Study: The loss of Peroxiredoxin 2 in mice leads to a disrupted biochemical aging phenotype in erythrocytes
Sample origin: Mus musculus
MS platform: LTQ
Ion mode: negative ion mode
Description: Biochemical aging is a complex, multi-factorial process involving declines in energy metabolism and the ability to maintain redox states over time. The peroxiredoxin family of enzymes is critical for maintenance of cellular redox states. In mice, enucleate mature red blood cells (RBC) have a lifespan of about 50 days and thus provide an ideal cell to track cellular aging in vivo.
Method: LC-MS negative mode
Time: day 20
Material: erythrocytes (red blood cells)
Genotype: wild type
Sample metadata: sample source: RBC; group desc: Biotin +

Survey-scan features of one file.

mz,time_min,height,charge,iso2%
794.2,0.71,9.5e3,-,-
837.5,0.71,9.3e3,-,-
117.2,0.71,8.6e3,-,-
912.1,0.71,7.6e3,1,-
347.9,0.71,7.2e3,-,-
136.2,0.71,7.0e3,-,-
637.1,0.72,1.3e4,-,-
277.2,0.72,1.3e4,-,-
657.8,0.72,1.3e4,-,-
861.9,0.72,1.2e4,-,-
450.9,0.72,1.2e4,-,-
677.4,0.72,1.2e4,-,-
500.9,0.72,1.1e4,-,-
715.7,0.72,1.1e4,-,-
225.1,0.72,1.0e4,-,-
227.2,0.72,1.0e4,-,-
391.1,0.72,9.7e3,-,-
331.1,0.72,9.3e3,-,-
131.2,0.72,9.0e3,-,-
319.5,0.72,8.9e3,-,-
778.6,0.72,8.6e3,-,-
741.5,0.72,7.9e3,-,-
290.1,0.72,7.5e3,-,-
818.1,0.73,1.1e4,-,-
147.1,0.73,1.1e4,-,-
468.2,0.73,1.0e4,-,-
822.1,0.73,9.3e3,-,-
178.1,0.73,9.0e3,-,-
134.5,0.74,1.1e4,-,-
465.8,0.74,4.4e3,-,-
155.1,0.74,6.0e3,-,-
321.1,0.75,5.3e3,-,-
239.1,0.75,2.0e3,-,-
339.0,0.76,2.9e3,-,-
415.1,0.76,1.6e3,-,-
303.1,0.76,1.0e3,-,-
377.1,0.76,6.8e3,-,-
588.1,0.76,5.0e3,-,-
316.7,0.76,3.2e3,-,-
209.1,0.76,2.8e3,-,-
216.1,0.76,2.0e3,-,-
365.3,0.76,1.9e3,-,-
673.3,0.76,1.1e3,-,-
840.0,0.76,9.9e2,-,-
612.7,0.77,1.0e4,1,-
330.2,0.77,4.8e3,-,-
353.3,0.77,4.4e3,-,-
479.7,0.77,3.9e3,-,-
237.9,0.77,2.8e3,-,-
192.0,0.77,2.7e3,-,-
100.2,0.77,2.6e3,-,-
400.0,0.77,2.6e3,-,-
435.8,0.77,2.1e3,-,-
258.4,0.77,1.4e3,-,-
352.2,0.77,1.4e3,-,-
361.2,0.77,1.0e3,-,-
425.3,0.77,1.0e3,-,-
152.9,0.78,1.3e4,-,-
403.6,0.78,3.0e3,-,-
176.0,0.78,2.8e3,-,-
401.0,0.78,2.5e3,-,-
635.0,0.78,2.5e3,-,-
110.2,0.78,1.3e3,-,-
114.2,0.79,8.6e3,-,-
284.4,0.79,1.9e3,-,-
210.0,0.79,1.6e3,-,-
501.2,0.79,1.4e3,-,-
235.1,0.79,1.4e3,-,-
360.0,0.79,1.3e3,-,-
651.0,0.79,1.3e3,-,-
267.4,0.79,2.0e3,-,-
341.3,0.79,1.3e3,-,-
532.7,0.79,1.1e3,-,-
253.2,0.80,7.1e3,-,-
384.1,0.80,1.5e3,-,-
366.1,0.80,1.1e3,-,-
323.0,0.80,9.7e2,-,-
193.9,0.81,1.4e3,-,-
291.0,0.81,1.3e3,-,-
315.1,0.81,9.6e2,-,-
311.7,0.82,4.9e3,1,-
207.0,0.82,3.4e3,-,-
260.9,0.82,2.2e3,-,-
329.9,0.82,1.5e3,-,-
502.9,0.82,1.4e3,-,-
305.3,0.82,2.8e3,-,-
204.1,0.82,1.3e3,-,-
312.0,0.83,3.9e3,1,-
244.2,0.83,2.8e3,-,-
457.0,0.83,1.7e3,-,-
311.1,0.83,1.0e3,-,-
273.9,0.84,2.6e3,-,-
267.1,0.84,2.1e3,-,-
351.0,0.84,1.6e3,-,-
234.1,0.85,1.2e3,-,-
285.9,0.85,1.6e3,-,-
316.4,0.87,1.1e3,-,-
360.1,0.88,6.3e3,1,8
118.2,0.88,2.2e3,-,-
524.2,0.88,1.7e3,1,-
338.6,0.88,1.6e3,1,-
239.1,0.89,1.3e3,-,-
326.2,0.90,1.7e3,-,-
310.2,0.90,1.5e3,-,-
287.0,0.90,1.4e3,-,-
643.1,0.91,2.3e3,1,20
558.1,0.91,1.1e3,1,-
325.2,0.91,1.0e3,-,-
506.1,0.91,1.4e3,-,-
544.0,0.91,1.4e3,-,-
328.5,0.92,1.1e3,-,-
330.5,0.93,1.5e3,-,-
221.1,0.94,1.1e3,-,-
156.2,0.94,2.1e3,-,-
242.2,0.94,1.4e3,-,-
235.1,0.94,1.3e3,-,-
263.9,0.95,4.9e3,-,-
485.0,0.95,2.2e3,1,-
316.0,0.95,1.1e3,-,-
261.1,0.96,1.6e3,-,-
362.1,0.96,1.1e3,-,-
360.0,0.97,2.6e3,-,-
248.0,0.97,1.2e3,-,-
350.7,0.97,1.1e3,-,-
536.2,0.97,9.5e2,1,-
280.2,0.97,9.4e2,-,-
224.1,0.98,2.4e3,-,-
270.2,0.98,1.1e3,-,-
486.9,0.98,1.1e3,-,-
266.5,0.99,1.2e3,-,-
268.2,0.99,1.0e3,-,-
144.3,1.00,4.9e3,-,-
126.2,1.00,1.8e3,-,-
334.9,1.00,1.2e3,-,-
322.8,1.01,9.7e2,1,-
127.1,1.01,1.0e4,-,-
280.5,1.01,1.0e3,-,-
328.8,1.01,9.4e2,-,-
260.3,1.02,1.0e3,-,-
245.0,1.03,5.7e3,-,-
315.9,1.04,1.5e3,-,-
320.3,1.04,2.4e3,-,-
202.2,1.04,1.4e3,-,-
244.3,1.05,2.9e3,-,-
200.2,1.05,2.4e3,-,-
316.6,1.05,1.5e3,-,-
434.1,1.08,1.7e3,1,-
246.8,1.08,1.4e3,-,-
224.1,1.09,3.2e3,-,-
338.8,1.09,1.3e3,-,-
338.2,1.10,3.9e3,1,-
325.1,1.10,2.7e3,-,-
196.2,1.10,2.6e3,-,-
249.2,1.10,2.1e3,-,-
235.0,1.11,2.5e3,-,-
341.1,1.11,2.2e3,1,-
514.8,1.11,1.3e3,-,-
204.1,1.11,1.2e3,-,-
110.2,1.11,1.1e3,-,-
351.1,1.11,1.1e3,-,-
302.9,1.11,1.3e4,1,16
196.9,1.11,1.2e4,1,-
167.1,1.11,7.4e3,-,-
302.3,1.11,6.1e3,-,-
212.1,1.11,4.2e3,-,-
141.1,1.11,3.3e3,-,-
300.9,1.11,1.4e3,-,-
268.6,1.11,9.4e2,-,-
662.9,1.12,1.9e3,1,-
251.0,1.12,1.7e3,-,-
297.3,1.12,1.6e3,-,-
337.0,1.12,1.2e3,-,-
334.9,1.12,1.0e3,-,-
148.2,1.13,5.5e3,-,-
299.3,1.13,9.4e2,-,-
330.7,1.14,1.5e3,1,-
206.3,1.14,1.1e3,-,-
422.9,1.15,2.3e3,1,-
286.3,1.15,1.1e3,-,-
287.2,1.17,1.1e3,-,-
244.8,1.17,2.6e3,-,-
344.4,1.17,1.3e3,-,-
300.3,1.17,9.8e2,-,-
261.0,1.18,2.0e3,1,-
382.2,1.18,1.0e3,-,-
378.1,1.19,5.6e3,1,14
360.1,1.19,3.3e3,-,-
381.1,1.19,1.2e3,-,-
364.2,1.21,2.3e3,-,-
268.1,1.22,1.0e3,-,-
623.5,1.23,2.6e3,1,-
355.0,1.23,1.7e3,-,-
258.8,1.23,1.0e3,-,-
320.4,1.23,2.7e3,-,-
252.1,1.23,1.1e3,-,-
264.2,1.23,1.0e3,-,-
351.0,1.23,1.0e3,-,-
303.9,1.24,1.8e3,-,-
237.1,1.24,1.1e3,-,-
566.1,1.25,1.3e3,-,-
